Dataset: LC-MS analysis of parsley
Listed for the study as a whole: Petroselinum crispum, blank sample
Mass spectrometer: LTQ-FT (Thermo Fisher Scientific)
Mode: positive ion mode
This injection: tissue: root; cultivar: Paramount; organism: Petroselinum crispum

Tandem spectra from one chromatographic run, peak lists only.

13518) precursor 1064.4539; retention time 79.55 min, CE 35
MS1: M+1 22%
<mass_to_charge>623.4348 751.4229 752.4113 753.5349 769.3958 770.4113 771.3923 897.5576 915.4985 933.3118 1001.6226 1027.4854 1045.5280 1046.5988</mass_to_charge>
<i>78 81 68 104 96 94 159 130 187 85 83 185 1000 95</i>

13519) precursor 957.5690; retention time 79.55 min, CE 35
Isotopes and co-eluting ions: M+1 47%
<mass_to_charge>335.2843 461.3707 478.2977 479.3437 595.3560 786.9720 795.1720 797.7252 807.2747 827.8109 828.4832 921.4124 938.8173 939.5740</mass_to_charge>
<i>114 200 828 1000 120 138 107 107 97 209 100 156 139 227</i>

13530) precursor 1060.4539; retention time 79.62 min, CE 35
<mass_to_charge>405.2936 475.3909 602.3877 620.4506 750.3323 767.6609 768.4955 894.5057 912.4170 930.4685 1023.6462 1024.7018 1041.5157 1042.5809</mass_to_charge>
<i>85 79 73 139 175 80 278 143 189 91 82 171 247 1000</i>

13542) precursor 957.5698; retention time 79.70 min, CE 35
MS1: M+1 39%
<mass_to_charge>337.3423 437.3315 460.8813 461.5362 478.3390 479.2855 695.3383 809.6953 835.8957 837.1685 851.4818 920.5528 938.5117 939.5402</mass_to_charge>
<i>198 107 79 115 241 1000 81 135 83 86 150 58 88 467</i>

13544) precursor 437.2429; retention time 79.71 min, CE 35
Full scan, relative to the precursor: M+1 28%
<mass_to_charge>157.0209 241.1743 269.0064 275.1823 289.1992 307.1953 341.3662 359.3197 387.2130 391.4085 401.3977 405.2621 418.2490 419.3646</mass_to_charge>
<i>32 41 45 40 40 101 23 57 144 58 95 1000 26 256</i>

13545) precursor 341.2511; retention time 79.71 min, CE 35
<mass_to_charge>109.0046 121.1074 135.1320 147.0607 149.1454 173.0683 175.0706 189.0549 203.2136 231.1829 247.1985 299.2329 305.2393 323.2498</mass_to_charge>
<i>18 27 42 15 21 15 13 12 14 17 52 16 29 1000</i>

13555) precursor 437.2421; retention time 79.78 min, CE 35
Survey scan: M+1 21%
<mass_to_charge>157.0884 241.1093 261.3093 275.2882 289.1678 307.2470 341.3360 359.1899 387.2480 391.2695 401.4147 405.3148 418.4475 419.3949</mass_to_charge>
<i>47 34 33 32 58 152 40 78 191 84 80 1000 52 257</i>

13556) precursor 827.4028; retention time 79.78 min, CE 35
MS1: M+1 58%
<mass_to_charge>277.0208 411.4321 481.2645 499.3554 533.3157 679.5311 689.3953 733.3593 748.3587 781.2993 791.4839 795.7033 808.6917 809.4986</mass_to_charge>
<i>44 67 92 44 43 292 65 65 56 44 65 237 377 1000</i>

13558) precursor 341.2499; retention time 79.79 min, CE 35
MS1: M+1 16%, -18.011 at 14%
<mass_to_charge>121.0072 123.0846 135.0402 149.0506 161.1088 175.0608 189.0628 203.1564 217.1677 231.1386 247.2519 299.2775 305.2840 323.2561</mass_to_charge>
<i>29 14 27 20 23 15 20 14 18 16 52 19 26 1000</i>

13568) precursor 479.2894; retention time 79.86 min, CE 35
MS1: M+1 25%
<mass_to_charge>245.2564 263.2159 307.3243 337.3844 417.1862 460.2220 461.2808</mass_to_charge>
<i>19 45 20 856 51 35 1000</i>

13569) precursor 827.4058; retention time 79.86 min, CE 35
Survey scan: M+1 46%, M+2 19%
<mass_to_charge>277.1797 467.3309 531.2004 549.6973 661.4371 679.3397 697.3817 733.6334 744.5599 791.4814 794.6789 795.6348 808.4764 809.5069</mass_to_charge>
<i>97 28 54 34 59 162 34 35 32 98 30 173 314 1000</i>

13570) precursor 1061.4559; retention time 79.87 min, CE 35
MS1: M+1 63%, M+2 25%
<mass_to_charge>405.3682 603.4266 621.4653 750.3829 751.4137 768.3864 769.4475 912.3047 913.4525 931.4332 1024.9889 1025.7546 1042.5217 1043.5382</mass_to_charge>
<i>152 148 116 122 218 163 206 130 207 128 117 171 466 1000</i>

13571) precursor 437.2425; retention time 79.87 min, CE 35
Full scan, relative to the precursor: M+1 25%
<mass_to_charge>156.9533 243.2068 261.2322 269.1461 275.3049 289.2625 307.3016 341.3814 359.3429 387.3371 391.1889 401.3060 405.2623 419.3160</mass_to_charge>
<i>52 30 43 28 29 54 145 31 90 185 91 84 1000 197</i>

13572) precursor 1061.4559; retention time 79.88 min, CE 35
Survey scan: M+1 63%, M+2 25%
<mass_to_charge>405.3160 603.4490 621.3630 639.2365 751.3866 768.8221 769.4301 877.4351 895.5273 913.4879 931.4230 1025.4337 1043.4509 1044.6377</mass_to_charge>
<i>119 114 217 89 177 69 283 76 139 196 120 180 1000 165</i>

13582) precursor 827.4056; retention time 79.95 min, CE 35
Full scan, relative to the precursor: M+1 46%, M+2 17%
<mass_to_charge>276.1082 277.1794 515.4358 531.2996 611.2704 679.3516 697.2949 751.1871 790.8649 791.6549 794.9072 795.6489 808.4926 809.4476</mass_to_charge>
<i>72 143 40 69 40 232 51 66 48 43 50 65 338 1000</i>

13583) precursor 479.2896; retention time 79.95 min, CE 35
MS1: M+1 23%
<mass_to_charge>245.2635 263.2638 301.3357 307.2650 319.2595 333.3712 337.3149 343.2678 417.0589 421.3968 443.4680 451.2987 461.3170 469.7365</mass_to_charge>
<i>19 48 13 26 12 26 1000 14 55 14 21 23 973 13</i>

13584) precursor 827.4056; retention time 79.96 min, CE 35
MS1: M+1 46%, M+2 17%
<mass_to_charge>277.0556 532.5179 593.6571 679.5073 680.5601 697.5309 733.6536 767.6816 791.4980 792.2898 795.6829 796.5914 809.3477 810.4705</mass_to_charge>
<i>89 27 37 190 53 29 31 32 68 28 109 67 1000 351</i>

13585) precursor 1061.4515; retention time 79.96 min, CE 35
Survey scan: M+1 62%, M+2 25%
<mass_to_charge>405.3499 603.4181 620.4587 621.4645 751.4866 768.4186 769.3978 912.9644 913.6528 930.4095 931.5284 1025.6040 1042.5410 1043.5101</mass_to_charge>
<i>115 143 100 161 172 127 225 105 188 92 98 225 364 1000</i>

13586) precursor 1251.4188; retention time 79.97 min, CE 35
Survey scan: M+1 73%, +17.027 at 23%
<mass_to_charge>357.2838 917.5709 985.2622 996.6460 1036.6145 1120.7986 1233.6115</mass_to_charge>
<i>748 288 340 567 551 1000 571</i>

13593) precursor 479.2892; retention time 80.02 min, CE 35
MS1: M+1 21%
<mass_to_charge>245.1801 263.1963 285.2356 301.2070 315.3589 333.3954 337.3564 343.3351 374.9371 407.3393 417.1316 443.3676 451.3828 461.2513</mass_to_charge>
<i>17 43 38 22 15 29 816 17 16 17 50 20 52 1000</i>

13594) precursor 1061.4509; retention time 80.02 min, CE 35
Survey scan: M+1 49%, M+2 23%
<mass_to_charge>475.3248 620.3527 621.3495 751.3574 768.2390 769.4057 895.6311 912.5497 913.4861 931.3856 999.5884 1025.5891 1042.7078 1043.6177</mass_to_charge>
<i>116 145 189 151 133 384 176 114 278 147 152 213 515 1000</i>

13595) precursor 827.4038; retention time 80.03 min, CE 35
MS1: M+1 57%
<mass_to_charge>277.1514 482.2530 517.4480 519.4140 611.6179 679.3686 680.7764 697.0250 784.3972 792.1608 795.5071 796.5758 809.3712 810.4307</mass_to_charge>
<i>88 46 51 46 49 214 54 69 118 94 196 151 1000 554</i>

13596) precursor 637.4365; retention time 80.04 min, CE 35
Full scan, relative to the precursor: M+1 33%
<mass_to_charge>197.1891 425.3624 427.3887 480.2991 506.9214 553.6857 587.3622 605.3442 619.4234</mass_to_charge>
<i>19 20 16 13 10 13 32 15 1000</i>

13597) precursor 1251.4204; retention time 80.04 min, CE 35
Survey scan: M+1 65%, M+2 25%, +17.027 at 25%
<mass_to_charge>753.4457 898.3705 946.6108 1105.0830 1112.1685 1156.7341 1158.6816 1232.7856 1233.7227</mass_to_charge>
<i>229 83 150 140 100 213 156 1000 297</i>

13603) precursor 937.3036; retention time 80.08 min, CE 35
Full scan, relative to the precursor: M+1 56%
<mass_to_charge>347.2477 481.3872 679.3244 755.5897 763.5280 799.1280 807.3313 817.0978 864.8467 877.1929 893.3543 918.5432 919.7355 927.7828</mass_to_charge>
<i>296 362 298 663 545 555 276 375 1000 425 504 393 401 279</i>

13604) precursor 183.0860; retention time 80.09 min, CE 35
<mass_to_charge>68.9779 86.9251 99.0237 110.9883 123.0092 129.0819 137.0304 141.9917 147.0525 155.0872 164.9867</mass_to_charge>
<i>41 16 31 33 34 92 10 86 588 18 1000</i>

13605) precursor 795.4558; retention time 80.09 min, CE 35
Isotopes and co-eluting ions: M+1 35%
<mass_to_charge>283.1438 409.3297 411.3615 425.3447 441.4075 443.4334 553.5186 733.5294 745.7059 763.0338 763.6414 777.7617</mass_to_charge>
<i>13 27 314 39 118 16 12 10 13 282 1000 36</i>

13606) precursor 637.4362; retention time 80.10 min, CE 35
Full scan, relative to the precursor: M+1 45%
<mass_to_charge>195.0249 197.1439 375.3501 409.4784 425.4053 427.2739 451.4761 480.4433 507.4976 553.5394 587.6391 605.4566 619.0500 619.6806</mass_to_charge>
<i>16 37 15 17 47 41 18 29 15 26 42 28 491 1000</i>

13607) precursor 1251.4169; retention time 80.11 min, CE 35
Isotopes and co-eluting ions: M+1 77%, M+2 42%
<mass_to_charge>651.0610 696.3595 855.5089 1102.9004 1115.3466 1131.9498 1206.7668 1232.2942 1235.7117</mass_to_charge>
<i>333 950 376 608 1000 178 483 375 732</i>

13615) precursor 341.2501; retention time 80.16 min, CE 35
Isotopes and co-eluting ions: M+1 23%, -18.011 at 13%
<mass_to_charge>108.9985 121.0019 135.0584 146.9327 149.1504 161.0117 175.1338 217.0704 231.2438 245.2751 247.2794 299.2369 305.2941 323.2435</mass_to_charge>
<i>26 29 38 17 27 24 18 15 16 18 43 14 31 1000</i>
